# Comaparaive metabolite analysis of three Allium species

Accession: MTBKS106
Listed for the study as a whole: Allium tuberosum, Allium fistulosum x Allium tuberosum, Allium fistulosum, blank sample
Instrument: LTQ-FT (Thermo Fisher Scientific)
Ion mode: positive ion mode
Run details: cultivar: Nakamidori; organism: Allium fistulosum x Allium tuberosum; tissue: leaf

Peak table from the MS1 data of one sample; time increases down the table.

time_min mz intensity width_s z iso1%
18.92 380.099 1.3e6 11 1 7
18.97 736.170 3.6e5 14 1 26
19.00 920.317 1.3e5 9 1 45
19.03 770.321 2.5e5 9 1 36
19.08 373.222 2.8e5 9 1 18
19.16 796.264 1.5e5 9 1 41
19.19 417.176 3.4e5 9 1 19
19.19 235.181 2.5e5 19 - -
19.19 833.345 2.0e5 7 - -
19.19 850.372 1.7e5 7 - -
19.19 444.135 1.4e5 7 - -
19.19 434.202 1.3e5 9 1 30
19.31 389.217 2.5e5 10 1 25
19.34 757.220 5.4e5 10 1 30
19.41 235.181 2.8e5 8 - -
19.44 417.103 1.8e5 25 1 24
19.50 387.092 3.5e5 23 - -
19.61 323.073 2.6e5 10 1 8
19.67 482.038 1.4e5 18 1 13
19.70 470.109 3.8e5 15 1 13
19.72 798.243 4.0e5 6 1 34
19.75 380.094 4.9e6 10 1 15
19.75 766.180 5.8e5 8 1 28
19.83 919.252 1.1e6 10 1 52
19.83 979.273 2.3e5 10 1 46
19.86 235.181 2.3e5 12 1 20
19.92 611.161 1.3e6 9 1 32
19.95 465.233 2.1e5 7 1 15
20.01 949.262 1.8e6 12 1 45
20.01 235.181 2.7e5 15 - -
20.01 543.121 1.5e5 10 2 63
20.17 552.193 3.8e5 12 1 20
20.17 537.208 2.4e5 10 1 24
20.20 382.110 5.3e5 10 1 14
20.20 630.112 3.1e5 15 1 24
20.20 235.181 2.4e5 9 - -
20.20 269.102 1.6e5 12 1 19
20.30 470.108 2.2e6 10 1 15
20.37 391.160 1.5e5 12 - -
20.42 235.181 2.1e5 6 - -
20.49 391.233 1.4e5 8 - -
20.55 697.162 2.1e5 10 1 28
20.58 919.252 5.5e5 9 1 48
20.61 419.192 1.4e5 9 - -
20.64 434.202 1.6e5 9 1 24
20.67 808.362 1.7e5 9 - -
20.70 392.192 6.7e5 9 1 15
20.70 766.351 6.3e5 9 1 32
20.70 749.324 4.3e5 7 1 38
20.70 235.181 2.7e5 29 - -
20.70 983.442 1.9e5 11 1 55
20.70 375.165 1.5e5 9 - -
20.70 402.125 1.5e5 9 - -
20.73 213.112 4.8e5 7 1 10
20.73 949.263 3.9e5 11 1 43
20.73 589.205 1.8e5 7 - -
20.82 517.156 3.5e5 11 1 22
20.82 552.193 1.8e5 11 1 25
20.88 459.223 1.2e5 19 1 25
21.02 235.181 2.4e5 16 - -
21.14 949.262 1.2e5 9 1 45
21.20 235.181 2.3e5 5 - -
21.31 470.109 3.6e5 12 1 14
21.37 412.067 1.6e5 9 - -
21.37 458.752 1.5e5 7 2 40
21.39 982.835 6.7e5 9 3 135
21.39 751.107 3.0e5 9 2 49
21.39 750.857 2.0e5 9 2 121
21.39 982.809 1.2e5 7 3 151
21.42 235.181 2.8e5 22 1 15
21.54 671.222 4.7e5 7 1 26
21.54 617.302 4.6e5 7 1 30
21.54 309.155 3.7e5 11 1 10
21.54 326.181 3.0e5 11 1 11
21.60 507.280 1.7e5 9 1 35
21.66 475.218 4.9e5 10 1 25
21.66 492.245 1.5e5 10 - -
21.80 977.502 1.6e5 8 3 164
21.89 395.191 8.3e5 11 1 15
21.89 412.218 1.9e5 11 - -
21.89 449.111 1.4e5 11 - -
21.99 235.181 2.2e5 14 - -
22.05 452.064 1.5e5 10 - -
22.13 624.303 1.7e5 8 1 35
22.16 235.180 2.8e5 14 - -
22.25 269.102 1.5e5 11 - -
22.28 235.181 2.8e5 16 - -
22.32 595.166 3.1e5 8 - -
22.32 985.395 1.4e5 12 1 50
22.45 477.233 1.3e5 12 1 18
22.48 405.176 3.8e5 9 1 15
22.54 787.209 1.3e5 7 - -
22.61 461.166 1.0e6 11 1 18
22.61 478.192 3.9e5 11 1 23
22.61 235.181 2.8e5 26 - -
22.61 556.112 2.4e5 11 1 15
22.61 443.155 1.4e5 10 - -
22.70 1106.548 2.9e5 8 2 117
22.70 756.007 1.5e5 8 3 125
22.74 465.233 1.9e5 10 - -
22.74 482.260 1.3e5 6 - -
22.78 178.035 1.2e5 10 - -
22.81 178.036 1.4e5 14 - -
22.91 419.191 1.9e5 12 - -
23.14 178.035 1.3e5 8 - -
23.20 178.036 1.3e5 8 - -
23.24 1131.452 9.6e5 10 1 61
23.24 593.189 3.5e5 10 2 67
23.24 1131.416 1.9e5 10 1 63
23.27 969.399 2.7e5 10 1 49
23.30 235.181 2.7e5 37 - -
23.34 810.357 3.0e5 9 2 50
23.37 810.107 3.2e5 11 2 73
23.37 809.856 1.8e5 9 1 82
23.40 235.181 2.4e5 11 - -
23.59 1179.581 3.4e5 11 1 63
23.66 335.160 1.3e5 11 - -
23.70 459.224 1.9e5 24 - -
23.73 1193.602 1.3e6 10 1 63
23.73 235.181 3.4e5 19 1 14
23.73 1193.561 1.7e5 8 1 63
23.80 969.426 6.5e5 16 - -
23.83 969.399 1.9e7 9 1 44
23.83 996.366 8.1e5 12 2 103
23.83 807.350 2.5e5 9 1 51
23.83 1454.110 2.4e5 8 2 96
23.86 512.164 9.2e5 13 2 45
23.86 376.040 3.1e5 16 1 21
23.89 235.181 3.5e5 14 - -
23.96 757.200 3.1e5 8 - -
23.99 235.181 3.0e5 13 - -
24.03 1177.604 2.1e6 9 1 62
24.03 645.783 3.2e5 9 2 67
24.03 1177.564 2.7e5 9 1 72
24.07 1031.544 1.6e5 11 1 62
24.14 787.209 3.9e5 10 1 39
24.20 235.181 2.7e5 9 - -
24.20 969.377 2.3e5 10 - -
24.20 478.265 1.4e5 11 1 24
24.23 461.238 6.6e5 11 1 23
24.23 515.158 2.4e5 11 1 17
24.33 1047.539 2.1e5 10 1 54
24.43 224.012 1.3e5 28 - -
24.60 1055.399 2.9e5 10 1 50
24.60 445.243 2.7e5 8 1 27
24.60 517.173 1.4e5 10 - -
24.63 235.181 2.8e5 41 - -
24.76 757.198 1.4e5 9 - -
24.79 454.114 6.9e5 10 1 14
24.94 459.223 2.4e5 12 1 24
25.16 235.181 2.4e5 10 - -
25.27 224.012 1.4e5 40 - -
25.31 997.430 2.6e5 8 1 46
25.37 235.181 2.4e5 20 - -
25.43 1069.797 2.3e5 9 3 176
25.43 224.012 1.4e5 20 - -
25.46 805.330 8.1e5 9 1 44
25.49 969.399 1.6e5 9 1 48
25.52 1105.416 4.4e5 13 1 63
25.52 235.181 2.8e5 15 - -
25.61 895.362 3.3e5 11 1 52
25.77 951.388 2.5e5 10 1 43
25.81 1105.415 4.6e5 12 1 66
25.87 235.180 3.3e5 19 1 16
26.03 459.222 1.5e5 11 - -
26.14 489.197 3.9e5 9 1 20
26.14 235.181 3.9e5 12 - -
26.19 807.344 5.4e6 8 1 43
26.19 861.265 4.0e5 9 1 41
26.19 834.306 3.4e5 8 2 100
26.19 451.649 1.8e5 9 1 15
26.19 241.074 1.3e5 23 - -
26.24 235.181 3.6e5 8 - -
26.30 235.181 3.2e5 10 - -
26.43 451.649 1.3e5 6 2 73
26.46 241.074 1.5e5 20 - -
26.51 807.344 5.6e6 11 1 42
26.51 834.306 3.6e5 9 2 102
26.54 861.265 6.3e5 9 1 47
26.54 235.181 3.7e5 13 - -
26.54 472.163 1.6e5 9 2 41
26.57 475.218 3.3e5 9 1 25
26.59 503.213 1.6e5 9 1 17
26.62 486.086 2.0e5 10 1 20
26.67 235.181 3.0e5 7 - -
26.98 807.345 9.0e5 10 1 48
26.98 235.180 3.5e5 29 - -
26.98 241.074 1.5e5 19 - -
27.11 241.075 1.3e5 9 - -
27.20 235.181 2.7e5 7 - -
27.34 879.367 9.7e5 11 2 103
27.34 906.326 5.7e5 11 2 99
27.34 235.180 3.2e5 26 - -
27.34 241.074 1.5e5 28 - -
27.37 893.346 2.3e5 9 1 45
27.63 378.036 3.0e5 8 - -
27.73 235.180 3.3e5 29 - -
27.80 807.345 7.9e5 10 1 45
27.83 241.074 1.5e5 21 - -
27.92 789.334 4.6e5 9 1 40
